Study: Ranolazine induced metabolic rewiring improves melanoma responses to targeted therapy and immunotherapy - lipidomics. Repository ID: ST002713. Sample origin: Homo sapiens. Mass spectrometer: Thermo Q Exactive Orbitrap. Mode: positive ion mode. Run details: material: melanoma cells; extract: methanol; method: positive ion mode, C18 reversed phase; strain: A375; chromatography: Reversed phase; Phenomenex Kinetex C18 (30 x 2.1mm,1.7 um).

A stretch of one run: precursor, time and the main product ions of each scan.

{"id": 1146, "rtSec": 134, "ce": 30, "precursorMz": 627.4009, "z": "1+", "peak_list": [[59.0614,100],[63.8441,4],[85.2656,5],[106.6723,4],[153.8039,4],[184.2977,4],[516.5681,4]]}

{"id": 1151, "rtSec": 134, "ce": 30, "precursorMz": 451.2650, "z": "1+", "peak_list": [[59.0614,100],[92.1013,18],[98.9878,12],[145.9334,12],[161.9013,13],[430.2481,16]]}

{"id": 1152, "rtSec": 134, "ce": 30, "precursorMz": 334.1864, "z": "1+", "peak_list": [[97.0655,100],[99.0448,89],[118.8523,91],[292.9808,85]]}

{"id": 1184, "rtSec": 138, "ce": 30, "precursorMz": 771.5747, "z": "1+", "peak_list": [[59.0614,12],[92.0997,10],[92.1053,10],[301.1412,21],[413.2667,100]]}

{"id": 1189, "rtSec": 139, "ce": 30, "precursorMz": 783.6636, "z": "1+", "peak_list": [[59.0613,100],[92.1023,4],[215.9649,1],[333.7662,1],[393.3000,2],[413.2652,1],[458.1807,1],[546.3965,1],[699.5806,1]]}

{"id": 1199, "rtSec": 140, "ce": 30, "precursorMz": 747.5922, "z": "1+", "peak_list": [[59.0611,5],[83.0660,7],[92.1021,6],[173.0777,4],[270.7535,5],[289.9933,5],[377.1903,5],[548.3142,4],[625.4375,5],[747.5928,100]]}

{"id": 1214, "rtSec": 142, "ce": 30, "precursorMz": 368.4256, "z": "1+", "peak_list": [[64.8044,4],[66.5571,4],[67.9834,4],[77.8460,5],[97.1814,4],[120.7047,5],[121.0540,4],[235.5114,5],[368.4254,100]]}

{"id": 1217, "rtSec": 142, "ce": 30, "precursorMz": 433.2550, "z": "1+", "peak_list": [[59.0613,100],[63.9750,11],[78.0388,12],[92.1047,18],[215.1668,12],[279.7264,15]]}

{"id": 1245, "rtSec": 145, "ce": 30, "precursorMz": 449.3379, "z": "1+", "peak_list": [[59.0613,100],[92.1027,2],[104.0034,1],[225.1610,1]]}

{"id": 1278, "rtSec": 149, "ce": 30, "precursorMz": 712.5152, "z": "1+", "peak_list": [[88.1128,100],[92.1016,14],[92.1069,5],[191.7711,5],[263.7939,5],[359.7146,7],[384.3867,6],[422.3942,6],[436.6780,5],[523.4677,6]]}

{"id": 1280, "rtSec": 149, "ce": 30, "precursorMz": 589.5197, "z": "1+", "peak_list": [[59.0613,100],[67.0551,61],[69.0708,77],[81.0708,75],[83.0862,64],[92.1056,72],[95.0861,86],[97.1019,67],[109.1018,56],[589.5158,80]]}

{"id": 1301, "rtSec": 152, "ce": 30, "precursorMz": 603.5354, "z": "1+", "peak_list": [[59.0613,30],[67.0552,40],[69.0708,74],[81.0707,81],[83.0863,74],[95.0862,100],[97.1018,62],[109.1016,50],[121.1018,34],[603.5326,76]]}

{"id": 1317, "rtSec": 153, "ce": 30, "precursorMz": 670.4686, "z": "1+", "peak_list": [[59.0614,79],[74.0974,86],[91.0548,54],[92.1048,100],[101.9133,29],[115.0481,33],[310.9198,33],[460.9719,35]]}

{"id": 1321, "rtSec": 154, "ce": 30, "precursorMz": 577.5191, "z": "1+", "peak_list": [[57.0709,76],[69.0708,49],[71.0864,78],[81.0707,65],[83.0863,67],[85.1019,44],[95.0861,100],[97.1018,52],[109.1017,55],[577.5185,96]]}

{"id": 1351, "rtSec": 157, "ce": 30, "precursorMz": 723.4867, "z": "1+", "peak_list": [[55.0734,6],[59.0613,100],[87.0154,6],[388.8017,6],[442.3235,7]]}

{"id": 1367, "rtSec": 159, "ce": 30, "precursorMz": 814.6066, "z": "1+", "peak_list": [[85.1016,1],[86.0971,4],[92.1037,2],[95.0859,1],[104.1072,2],[125.0001,2],[184.0735,100],[629.5484,2],[713.2832,1],[756.5476,1]]}

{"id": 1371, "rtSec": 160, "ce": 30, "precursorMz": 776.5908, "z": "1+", "peak_list": [[69.0706,2],[71.0865,2],[81.0706,2],[86.0968,4],[92.1031,8],[184.0735,100],[454.0409,2],[591.5340,9],[615.7178,2],[740.5795,2]]}

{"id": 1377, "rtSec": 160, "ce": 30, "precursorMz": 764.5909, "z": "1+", "peak_list": [[60.0816,1],[86.0972,5],[92.1033,2],[124.9998,2],[184.0735,100],[579.5324,2],[706.5408,2]]}

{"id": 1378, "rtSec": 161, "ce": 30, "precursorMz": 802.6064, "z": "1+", "peak_list": [[86.0972,6],[96.0959,2],[125.0003,2],[184.0736,100],[219.1748,8],[220.1780,4],[329.3810,2],[472.9897,2],[619.4678,2]]}

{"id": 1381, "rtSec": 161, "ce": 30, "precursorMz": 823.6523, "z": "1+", "peak_list": [[59.0613,3],[86.0970,3],[92.0997,4],[92.1054,6],[124.9998,3],[184.0735,100],[186.2177,3],[195.0735,3],[706.5372,3],[728.2388,2]]}

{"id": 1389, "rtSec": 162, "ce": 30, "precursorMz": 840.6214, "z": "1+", "peak_list": [[71.0862,2],[81.0703,3],[86.0970,8],[105.0705,2],[109.1017,3],[125.0004,2],[184.0736,100],[287.7243,2],[655.5663,12],[782.5611,2]]}

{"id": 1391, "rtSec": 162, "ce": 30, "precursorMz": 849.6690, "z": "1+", "peak_list": [[59.0613,2],[86.0973,6],[92.1039,6],[107.1451,2],[146.1040,1],[180.2272,1],[184.0735,100],[650.9780,2],[732.5482,4],[768.6671,1]]}

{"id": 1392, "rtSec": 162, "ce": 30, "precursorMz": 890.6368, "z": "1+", "peak_list": [[69.9720,4],[92.1055,15],[161.9174,5],[176.9413,5],[184.0735,100],[260.0906,5],[456.0356,5],[638.1469,5],[683.0378,6]]}

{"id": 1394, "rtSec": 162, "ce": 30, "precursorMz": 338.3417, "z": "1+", "peak_list": [[81.0708,54],[83.0816,34],[83.0863,56],[92.1003,100],[92.1066,70],[97.1020,61],[129.9282,37],[312.0611,37],[321.3150,50],[338.3409,86]]}

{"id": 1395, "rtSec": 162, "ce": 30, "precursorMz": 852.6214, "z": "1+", "peak_list": [[67.4432,3],[84.4662,3],[84.7909,3],[86.0972,6],[109.6545,3],[117.1953,3],[125.1593,4],[139.2342,3],[184.0735,100]]}

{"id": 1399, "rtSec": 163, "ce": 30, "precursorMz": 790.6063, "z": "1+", "peak_list": [[57.0708,1],[86.0972,5],[95.0860,1],[124.9999,2],[184.0735,100],[605.5510,5],[732.5553,2]]}

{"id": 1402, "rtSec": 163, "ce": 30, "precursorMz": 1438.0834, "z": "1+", "peak_list": [[125.0002,4],[184.0736,100],[258.0220,2],[450.2091,2]]}

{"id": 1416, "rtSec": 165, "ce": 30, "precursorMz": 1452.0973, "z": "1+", "peak_list": [[103.9304,6],[116.4755,6],[131.6311,5],[184.0735,100],[208.2890,5],[723.5440,7]]}

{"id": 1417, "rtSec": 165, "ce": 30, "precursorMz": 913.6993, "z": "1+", "peak_list": [[83.4832,7],[117.6423,8],[134.3880,7],[144.6274,8],[184.0736,100],[214.4136,7],[232.6151,8],[663.5715,8]]}

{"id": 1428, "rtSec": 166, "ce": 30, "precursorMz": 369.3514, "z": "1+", "peak_list": [[51.0128,48],[81.0708,90],[86.9409,53],[86.9467,49],[117.1145,52],[117.8768,48],[123.1175,52],[147.1171,64],[218.8170,59],[369.3503,100]]}

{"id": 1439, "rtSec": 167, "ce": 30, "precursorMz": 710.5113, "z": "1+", "peak_list": [[82.0657,75],[90.9208,81],[361.2734,100],[649.4377,78],[688.9810,95]]}

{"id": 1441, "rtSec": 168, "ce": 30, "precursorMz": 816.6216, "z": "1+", "peak_list": [[60.0817,1],[86.0972,5],[125.0002,2],[184.0736,100],[758.5636,1]]}

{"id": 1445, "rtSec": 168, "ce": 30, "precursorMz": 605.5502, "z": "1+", "peak_list": [[57.0709,71],[59.0613,49],[71.0864,71],[81.0709,51],[85.1019,64],[95.0860,63],[97.1018,58],[109.1019,70],[219.2285,44],[605.5479,100]]}

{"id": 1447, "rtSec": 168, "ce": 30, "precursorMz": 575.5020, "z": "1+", "peak_list": [[92.0992,32],[92.1054,100],[95.0862,21],[266.8072,19],[280.1839,17],[387.9884,18],[509.1877,18]]}

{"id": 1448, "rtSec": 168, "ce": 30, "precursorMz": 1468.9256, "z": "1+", "peak_list": [[125.0006,4],[184.0735,100],[185.0769,9],[204.0853,5],[264.2700,4],[282.2152,3],[305.8131,4],[724.1669,3]]}

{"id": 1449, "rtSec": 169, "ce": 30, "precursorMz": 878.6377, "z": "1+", "peak_list": [[77.9919,8],[92.1027,20],[118.1236,10],[124.0952,10],[184.0736,100],[224.8923,9],[304.2751,10],[335.9727,9],[671.7836,11],[817.2673,10]]}

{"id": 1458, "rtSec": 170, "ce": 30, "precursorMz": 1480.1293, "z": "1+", "peak_list": [[125.0001,6],[184.0735,100],[270.1482,6],[896.8186,6],[1000.7811,6]]}

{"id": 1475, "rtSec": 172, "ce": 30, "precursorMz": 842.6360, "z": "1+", "peak_list": [[86.0970,4],[88.0460,2],[92.0998,9],[92.1063,9],[95.9494,2],[184.0735,100],[344.4180,3],[572.3614,3],[701.3745,3],[784.5842,4]]}

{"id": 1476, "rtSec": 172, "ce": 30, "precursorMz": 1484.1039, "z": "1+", "peak_list": [[125.0001,5],[184.0736,100],[185.0783,4],[235.2455,3],[760.5833,3],[861.9181,4],[918.1819,3],[1045.0615,4],[1205.6582,4],[1344.5328,3]]}

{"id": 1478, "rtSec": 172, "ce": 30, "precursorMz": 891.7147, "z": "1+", "peak_list": [[86.0973,6],[92.1046,13],[93.9515,3],[184.0735,100],[237.2086,3],[245.2263,3],[264.2683,5],[560.7325,3],[760.5705,4],[772.8912,3]]}

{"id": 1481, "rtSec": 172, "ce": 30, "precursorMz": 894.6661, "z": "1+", "peak_list": [[86.0970,5],[92.1008,5],[92.1056,4],[94.0520,3],[131.9523,3],[184.0735,100],[283.1970,4]]}

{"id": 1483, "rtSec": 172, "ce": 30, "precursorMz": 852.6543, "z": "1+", "peak_list": [[60.9139,5],[84.0583,5],[84.1065,5],[184.0735,100],[185.9095,6]]}

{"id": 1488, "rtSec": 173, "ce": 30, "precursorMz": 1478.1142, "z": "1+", "peak_list": [[124.9995,7],[140.8726,4],[184.0735,100],[279.8825,4],[677.2486,4],[702.9309,4],[1361.4301,4]]}

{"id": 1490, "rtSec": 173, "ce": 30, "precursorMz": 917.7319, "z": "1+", "peak_list": [[92.1052,23],[157.8146,4],[184.0735,100],[252.7428,5],[404.4241,5],[480.2831,5],[786.5931,8]]}

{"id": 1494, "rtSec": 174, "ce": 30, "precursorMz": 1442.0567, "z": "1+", "peak_list": [[169.8160,79],[184.0739,93],[273.1761,91],[322.1176,84],[352.1739,98],[926.5211,89],[1123.3490,100],[1215.2748,78]]}

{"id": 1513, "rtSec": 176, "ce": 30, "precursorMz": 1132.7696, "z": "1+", "peak_list": [[226.8582,21],[262.2536,100],[264.2682,74],[415.7099,24],[445.0341,23],[610.7612,20],[628.6030,21],[683.0375,21],[1006.2451,22]]}

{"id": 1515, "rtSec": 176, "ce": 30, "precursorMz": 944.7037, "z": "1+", "peak_list": [[68.0933,10],[99.9033,10],[107.1105,11],[184.0738,30],[236.2365,30],[252.2695,15],[262.2532,61],[264.2693,100],[315.9290,12]]}

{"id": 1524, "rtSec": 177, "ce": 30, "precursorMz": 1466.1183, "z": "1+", "peak_list": [[132.8606,14],[184.0735,100],[368.7492,16],[452.9057,15],[659.5143,15],[865.9323,16],[1290.3954,16],[1462.3312,17]]}

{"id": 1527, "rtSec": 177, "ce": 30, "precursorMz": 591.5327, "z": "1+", "peak_list": [[71.9770,79],[79.0936,77],[135.8178,94],[177.1581,87],[178.0761,90],[274.0708,100],[278.8582,89],[399.7919,96]]}

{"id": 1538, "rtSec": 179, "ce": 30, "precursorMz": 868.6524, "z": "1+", "peak_list": [[86.0972,5],[125.0006,2],[184.0735,100],[185.0765,2],[246.0946,2],[295.1801,2],[331.3113,2],[344.4207,2],[617.2576,2],[810.5977,3]]}

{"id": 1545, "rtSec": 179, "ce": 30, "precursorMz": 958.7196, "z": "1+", "peak_list": [[80.1131,7],[92.1043,30],[250.2530,25],[262.2527,16],[264.2691,100],[282.2788,11],[414.8806,8],[501.8921,8],[616.6041,11],[892.0004,7]]}

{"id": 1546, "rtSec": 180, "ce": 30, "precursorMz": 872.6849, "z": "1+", "peak_list": [[92.1013,10],[184.0736,100],[367.8829,4],[477.9369,4]]}

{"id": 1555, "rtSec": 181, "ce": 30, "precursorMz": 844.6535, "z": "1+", "peak_list": [[86.0973,7],[92.1012,3],[125.0001,3],[184.0736,100],[315.9072,1],[625.1562,1],[676.8007,1],[786.5950,2]]}

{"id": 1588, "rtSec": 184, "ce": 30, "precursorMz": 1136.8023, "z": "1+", "peak_list": [[92.1029,5],[252.2679,9],[264.2687,100],[265.2721,4],[266.2748,2],[282.2796,11],[368.3882,3],[602.6158,2],[614.6194,4],[632.6366,12]]}

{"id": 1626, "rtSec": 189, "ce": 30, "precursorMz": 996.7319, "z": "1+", "peak_list": [[92.1028,9],[282.3133,9],[358.9362,11],[581.0673,10],[996.7279,100]]}

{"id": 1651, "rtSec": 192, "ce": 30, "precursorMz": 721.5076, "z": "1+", "peak_list": [[59.0613,100],[73.9366,2],[77.9800,2],[92.1011,6],[92.1062,3],[184.0735,26],[185.0770,4],[617.2988,3]]}

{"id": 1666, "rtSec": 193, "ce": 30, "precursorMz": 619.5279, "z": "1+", "peak_list": [[59.0612,23],[71.0862,7],[71.1052,8],[88.1130,10],[92.1021,27],[102.8772,9],[215.9955,10],[233.1398,9],[619.5256,100]]}

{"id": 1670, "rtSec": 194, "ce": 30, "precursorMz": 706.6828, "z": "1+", "peak_list": [[59.0613,100],[67.9585,4],[92.1040,5],[176.0344,5],[184.0735,45],[242.0973,4],[264.2681,5],[483.8790,4]]}

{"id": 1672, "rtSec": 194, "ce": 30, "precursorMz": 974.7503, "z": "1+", "peak_list": [[252.2686,11],[264.2687,100],[264.3101,2],[282.2791,14],[343.3338,2],[368.3870,2],[472.5398,2],[614.6213,3],[632.6363,8],[841.1898,2]]}

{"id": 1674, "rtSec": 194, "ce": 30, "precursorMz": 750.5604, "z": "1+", "peak_list": [[67.0553,1],[88.1128,100],[102.1281,1],[118.1232,2],[184.0734,2],[212.1685,1],[301.8831,1],[430.4183,1],[475.7944,1],[512.3864,1]]}

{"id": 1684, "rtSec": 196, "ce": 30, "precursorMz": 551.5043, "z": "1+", "peak_list": [[57.0709,100],[69.0708,29],[71.0863,88],[81.0707,34],[83.0864,45],[85.1020,51],[95.0863,70],[109.1016,39],[123.1171,31],[551.5020,75]]}

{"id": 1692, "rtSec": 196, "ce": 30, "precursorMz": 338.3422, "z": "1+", "peak_list": [[57.0709,54],[69.0707,71],[83.0863,60],[95.0861,57],[97.1018,100],[100.0761,53],[123.1168,50],[149.1329,47],[230.0337,48],[338.3410,78]]}

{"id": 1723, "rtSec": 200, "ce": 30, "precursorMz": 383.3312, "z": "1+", "peak_list": [[61.0503,6],[81.0705,21],[193.8806,8],[383.3304,100]]}

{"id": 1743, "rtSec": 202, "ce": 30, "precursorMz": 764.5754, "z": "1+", "peak_list": [[60.9189,3],[81.8760,4],[92.1040,13],[102.1283,100],[184.0736,12],[185.0770,5],[248.2273,4],[353.8361,5],[645.6920,5]]}

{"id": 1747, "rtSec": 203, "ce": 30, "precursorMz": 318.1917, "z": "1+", "peak_list": [[97.0655,100],[98.0871,85],[99.0447,100],[162.1793,69],[176.8142,77],[270.2836,83],[292.8956,74]]}

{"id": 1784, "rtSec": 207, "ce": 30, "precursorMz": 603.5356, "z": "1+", "peak_list": [[67.0551,41],[69.0708,92],[81.0706,80],[83.0862,66],[92.1043,75],[95.0865,100],[97.1017,55],[109.1016,55],[121.1013,53],[603.5312,67]]}

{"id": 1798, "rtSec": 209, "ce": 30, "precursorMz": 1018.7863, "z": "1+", "peak_list": [[79.0553,90],[91.0549,100],[95.0864,52],[107.0861,54],[119.0860,81],[131.0860,64],[145.1020,70],[352.4099,52],[578.4933,54],[705.6921,59]]}

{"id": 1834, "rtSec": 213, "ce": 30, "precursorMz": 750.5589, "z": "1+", "peak_list": [[88.1128,100],[92.1023,15],[92.1074,4],[94.1083,3],[111.1205,4],[204.7957,3],[331.6852,4],[452.4088,4],[455.6866,3],[654.6180,3]]}

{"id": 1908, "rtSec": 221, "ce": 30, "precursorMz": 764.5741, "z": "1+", "peak_list": [[60.0816,4],[70.9232,4],[75.0908,4],[102.1283,100],[119.9943,6],[135.1489,4],[222.1410,4],[224.1580,5],[578.1556,5]]}

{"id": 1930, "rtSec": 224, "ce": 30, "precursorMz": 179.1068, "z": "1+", "peak_list": [[92.1054,14],[95.0862,19],[109.1016,20],[119.0858,13],[121.1015,28],[123.0810,12],[133.1013,29],[137.0961,100],[161.0962,33],[179.1062,87]]}

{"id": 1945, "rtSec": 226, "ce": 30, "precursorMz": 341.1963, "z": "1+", "peak_list": [[51.9033,56],[60.0537,64],[74.0953,62],[83.0860,74],[97.0654,95],[97.1015,100],[111.1177,65],[173.0979,89],[282.9478,87],[322.7311,61]]}

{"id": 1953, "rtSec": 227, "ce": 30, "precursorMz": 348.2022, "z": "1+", "peak_list": [[71.9515,36],[109.0655,42],[111.9634,34],[169.0860,100]]}

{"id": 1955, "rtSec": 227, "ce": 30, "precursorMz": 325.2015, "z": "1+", "peak_list": [[52.9825,41],[92.1034,100],[97.0651,57],[97.1014,52],[109.0650,54],[109.1011,59],[123.0809,89],[276.2682,54]]}

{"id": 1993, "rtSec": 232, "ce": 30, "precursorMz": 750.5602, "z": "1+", "peak_list": [[64.0842,4],[88.1128,100],[92.1023,10],[232.0526,6],[298.7036,5],[513.4557,5],[711.3273,6]]}

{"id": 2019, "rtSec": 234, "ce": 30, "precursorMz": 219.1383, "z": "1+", "peak_list": [[90.0088,46],[92.1038,91],[98.9763,55],[109.1017,49],[159.1171,62],[161.0960,70],[219.1371,100]]}

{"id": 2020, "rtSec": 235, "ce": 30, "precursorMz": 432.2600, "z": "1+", "peak_list": [[84.0160,31],[88.1128,100],[102.1282,31],[114.9605,37],[123.0816,37],[178.0224,31],[214.9593,33],[340.3527,31]]}

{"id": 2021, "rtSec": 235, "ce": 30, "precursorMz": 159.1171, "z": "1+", "peak_list": [[75.9486,9],[81.0704,10],[92.1041,15],[98.9847,28],[99.0446,18],[99.0809,16],[118.1232,10],[144.0935,15],[159.1172,100]]}

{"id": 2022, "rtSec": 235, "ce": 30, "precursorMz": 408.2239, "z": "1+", "peak_list": [[85.0660,75],[87.9249,75],[90.0444,70],[91.8861,87],[104.0342,85],[123.1172,100]]}

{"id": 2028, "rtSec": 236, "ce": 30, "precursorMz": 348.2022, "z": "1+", "peak_list": [[63.9846,33],[96.1025,32],[169.0860,100],[203.7650,32],[223.7818,37],[235.7394,38]]}

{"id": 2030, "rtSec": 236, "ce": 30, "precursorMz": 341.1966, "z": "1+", "peak_list": [[71.0866,52],[88.1127,49],[92.1017,100],[109.1013,95],[121.1011,58],[134.0615,63],[168.1397,54],[191.8383,49],[266.0430,51],[331.3741,50]]}

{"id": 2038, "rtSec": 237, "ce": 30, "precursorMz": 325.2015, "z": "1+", "peak_list": [[88.0593,55],[92.1017,84],[95.0862,67],[97.0657,63],[109.1018,70],[120.8437,64],[123.0347,63],[123.0808,100]]}

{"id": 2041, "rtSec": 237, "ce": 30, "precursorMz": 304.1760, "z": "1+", "peak_list": [[92.1035,100],[92.7870,73],[115.3984,72],[120.6635,64],[138.3259,74],[142.4010,76],[144.4647,82],[168.6484,69],[198.1840,78],[258.8210,88]]}

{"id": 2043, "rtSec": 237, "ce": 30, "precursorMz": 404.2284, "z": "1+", "peak_list": [[88.1128,100],[92.1006,77],[239.0117,53],[279.2267,49]]}

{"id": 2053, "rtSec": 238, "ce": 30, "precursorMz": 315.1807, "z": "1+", "peak_list": [[67.0334,33],[88.1129,100],[92.1036,98],[183.2088,39]]}

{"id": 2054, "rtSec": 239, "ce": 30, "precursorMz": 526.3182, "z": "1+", "peak_list": [[75.0305,30],[88.1127,100],[92.1049,74],[106.9423,34],[209.1171,79]]}

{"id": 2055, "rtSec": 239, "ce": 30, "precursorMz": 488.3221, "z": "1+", "peak_list": [[74.5531,12],[82.5371,14],[88.1128,100],[102.1278,24],[117.2552,13],[124.6601,18],[144.1146,14],[236.5751,17]]}

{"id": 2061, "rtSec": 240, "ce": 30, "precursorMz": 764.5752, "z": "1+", "peak_list": [[60.0818,6],[102.1283,100],[162.8989,6],[190.9821,6]]}

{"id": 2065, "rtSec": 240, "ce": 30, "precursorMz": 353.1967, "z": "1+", "peak_list": [[52.9226,17],[92.1055,58],[103.0760,100],[144.8656,18],[233.9264,22]]}

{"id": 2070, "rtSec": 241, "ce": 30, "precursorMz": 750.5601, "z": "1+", "peak_list": [[69.0137,4],[88.1129,100],[92.1029,8],[196.0559,5]]}

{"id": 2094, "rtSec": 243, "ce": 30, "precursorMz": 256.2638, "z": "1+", "peak_list": [[60.0765,9],[74.9349,9],[92.1041,14],[174.0007,9],[256.2632,100]]}

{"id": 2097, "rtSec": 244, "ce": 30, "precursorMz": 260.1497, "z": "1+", "peak_list": [[52.0674,35],[73.0855,34],[92.1017,100],[114.9945,41],[122.9790,47],[168.1618,40],[187.1036,45],[219.8877,39],[257.7477,42]]}

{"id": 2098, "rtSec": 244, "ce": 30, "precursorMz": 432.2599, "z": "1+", "peak_list": [[52.0073,19],[81.8789,21],[88.1124,100],[92.1036,40],[121.0095,24],[139.9477,19],[159.8637,20]]}

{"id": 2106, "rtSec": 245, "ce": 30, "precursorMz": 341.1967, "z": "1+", "peak_list": [[81.0706,53],[92.1031,100],[95.0861,69],[97.0655,63],[108.1084,55],[123.0810,83],[129.9173,60],[173.0961,92],[267.0926,66]]}

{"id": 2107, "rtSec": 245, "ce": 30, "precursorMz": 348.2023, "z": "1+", "peak_list": [[83.0501,33],[109.0655,68],[130.1264,43],[169.0858,100],[290.3028,38]]}

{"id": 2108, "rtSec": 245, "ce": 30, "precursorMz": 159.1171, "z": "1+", "peak_list": [[74.0611,10],[98.9848,29],[99.0442,23],[99.0810,27],[118.1230,25],[131.0858,20],[144.0937,19],[159.1172,100]]}

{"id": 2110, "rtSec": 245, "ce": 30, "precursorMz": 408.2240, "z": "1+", "peak_list": [[59.4474,74],[61.4094,100],[75.3418,77],[155.6044,83],[251.9673,88],[273.7418,85],[402.5177,88]]}

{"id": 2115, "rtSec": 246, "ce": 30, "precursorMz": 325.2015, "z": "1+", "peak_list": [[54.9311,65],[109.1015,93],[118.1591,86],[123.0807,100],[123.1164,90]]}

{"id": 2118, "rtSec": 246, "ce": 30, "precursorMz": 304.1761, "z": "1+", "peak_list": [[54.0060,98],[71.0291,90],[169.0871,93],[250.8866,100]]}

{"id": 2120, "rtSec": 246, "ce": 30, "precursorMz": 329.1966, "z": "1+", "peak_list": [[69.0623,49],[88.1130,46],[92.1003,50],[92.1054,59],[98.9853,87],[99.0447,64],[102.1283,100],[103.8528,44],[277.9128,46]]}

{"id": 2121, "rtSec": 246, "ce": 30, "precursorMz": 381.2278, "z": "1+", "peak_list": [[76.0114,74],[109.1028,87],[123.0806,100],[178.8841,86]]}

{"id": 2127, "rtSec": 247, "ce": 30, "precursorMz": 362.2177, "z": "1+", "peak_list": [[51.3229,80],[56.5307,75],[63.9799,95],[97.0651,100],[135.5230,97],[136.1617,88],[141.6609,91]]}

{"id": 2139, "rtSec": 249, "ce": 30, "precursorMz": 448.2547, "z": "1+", "peak_list": [[88.1127,100],[92.1011,48],[92.1059,34],[183.7785,26],[209.1172,44],[213.1241,28],[214.1783,27],[274.3404,28],[420.1267,28],[430.2675,29]]}

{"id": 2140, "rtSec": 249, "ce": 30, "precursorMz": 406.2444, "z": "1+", "peak_list": [[65.9292,36],[88.1126,100],[106.9352,40],[114.1014,38],[161.9950,46]]}

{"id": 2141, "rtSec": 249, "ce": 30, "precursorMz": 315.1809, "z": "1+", "peak_list": [[88.1129,100],[92.1038,83],[97.0655,51],[169.0872,56],[253.7393,58]]}

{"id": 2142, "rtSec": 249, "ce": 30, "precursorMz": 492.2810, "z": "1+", "peak_list": [[88.1129,100],[92.1041,38],[102.1281,56],[160.0386,38],[410.3683,38]]}

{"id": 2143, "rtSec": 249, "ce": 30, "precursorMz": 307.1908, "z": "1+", "peak_list": [[51.3356,77],[53.0607,76],[70.8716,77],[110.8391,84],[111.6643,71],[115.5449,74],[142.3572,79],[143.7608,83],[169.0860,82],[169.5020,100]]}

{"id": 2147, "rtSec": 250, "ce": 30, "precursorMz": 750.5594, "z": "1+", "peak_list": [[88.1128,100],[92.1006,8],[92.1057,6],[98.0024,6],[144.8405,6],[456.5472,6]]}

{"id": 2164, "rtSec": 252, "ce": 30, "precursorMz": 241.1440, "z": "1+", "peak_list": [[83.0861,34],[92.1012,43],[95.0859,50],[102.1283,100],[111.0808,42],[113.0600,56],[123.0805,50],[139.0761,37],[187.8035,31],[190.7925,29]]}

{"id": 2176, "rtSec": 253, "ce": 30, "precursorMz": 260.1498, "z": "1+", "peak_list": [[65.3728,83],[68.2013,79],[77.3561,99],[80.8627,87],[155.1076,100],[248.7554,92]]}

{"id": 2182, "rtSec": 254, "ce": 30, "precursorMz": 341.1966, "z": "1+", "peak_list": [[57.0707,68],[64.0287,54],[92.1040,90],[95.1073,61],[109.1018,65],[122.0441,56],[173.0969,100],[179.8678,62]]}

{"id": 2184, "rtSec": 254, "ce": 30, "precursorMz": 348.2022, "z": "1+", "peak_list": [[60.0822,41],[109.0653,66],[154.8546,46],[169.0858,100],[203.0727,44],[306.0623,50],[323.8955,50]]}

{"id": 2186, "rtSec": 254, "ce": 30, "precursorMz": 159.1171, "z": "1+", "peak_list": [[92.1019,24],[95.0496,14],[98.9847,37],[99.0448,24],[99.0811,28],[118.1230,29],[131.0854,18],[144.0932,11],[159.1173,100]]}

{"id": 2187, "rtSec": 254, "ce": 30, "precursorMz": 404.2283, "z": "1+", "peak_list": [[88.1130,100],[92.1026,29],[134.0751,29],[203.0173,29],[282.9524,38],[325.9481,32]]}

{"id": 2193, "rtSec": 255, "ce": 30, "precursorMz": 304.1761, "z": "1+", "peak_list": [[51.5117,58],[62.7104,65],[92.1045,100],[122.5733,86],[125.5702,85],[140.5111,77],[154.5880,81]]}

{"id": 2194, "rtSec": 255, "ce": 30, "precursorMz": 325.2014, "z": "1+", "peak_list": [[92.1026,68],[123.0808,100],[141.0914,35],[195.1602,39],[229.8763,55],[244.2561,38]]}

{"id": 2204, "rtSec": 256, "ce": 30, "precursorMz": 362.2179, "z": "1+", "peak_list": [[55.9706,66],[91.8653,69],[92.1020,100],[126.1103,74],[206.8671,77]]}

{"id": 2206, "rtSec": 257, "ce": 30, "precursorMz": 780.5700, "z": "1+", "peak_list": [[56.0537,19],[92.1001,23],[92.1049,27],[118.1230,100],[744.2034,26]]}

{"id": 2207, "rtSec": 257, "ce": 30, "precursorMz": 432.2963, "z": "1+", "peak_list": [[88.1129,100],[92.1014,42],[92.1062,25],[165.0229,23],[303.0006,27]]}
